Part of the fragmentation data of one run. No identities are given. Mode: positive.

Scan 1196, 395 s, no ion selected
MZ	relative abundance
150.1000	1000
156.1000	601
194.0000	61
208.0000	36

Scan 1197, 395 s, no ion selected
MZ	relative abundance
150.1000	1000
156.1000	566
194.0000	61
208.0000	34

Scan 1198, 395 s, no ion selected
MZ	relative abundance
150.1000	1000
156.1000	593
194.0000	63
208.0000	19

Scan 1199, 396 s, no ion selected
MZ	relative abundance
150.1000	1000
156.1000	633
194.0000	71
208.0000	30

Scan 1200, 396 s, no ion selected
MZ	relative abundance
150.1000	1000
156.1000	708
194.0000	51
208.0000	38

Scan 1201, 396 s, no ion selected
MZ	relative abundance
150.1000	1000
156.1000	795
194.0000	68
208.0000	29

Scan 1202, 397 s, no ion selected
MZ	relative abundance
150.1000	1000
156.1000	884
194.0000	84
208.0000	13

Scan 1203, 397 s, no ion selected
MZ	relative abundance
150.1000	1000
156.1000	952
194.0000	105
208.0000	27

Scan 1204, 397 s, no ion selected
MZ	relative abundance
150.1000	887
156.1000	1000
194.0000	80

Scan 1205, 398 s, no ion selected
MZ	relative abundance
150.1000	742
156.1000	1000
194.0000	61
208.0000	18

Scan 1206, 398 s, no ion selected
MZ	relative abundance
150.1000	709
156.1000	1000
194.0000	65
208.0000	25

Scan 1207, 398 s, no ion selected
MZ	relative abundance
150.1000	489
156.1000	1000
194.0000	43

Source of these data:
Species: Mus musculus
Mass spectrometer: Waters Xevo-TQ-S
Run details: treatment: TCDD; dose: 3.0 microgram per kilogram; time: 28 days; material: Liver; method: ion-pair reversed phase LC-MS/MS, Xevo TQ-S; chromatography: Reversed phase; ACQUITY UPLC HSS T3 (100 x 2.1mm,1.8um)
Title: Prj171 Mm TCDD RDDR-28D Male
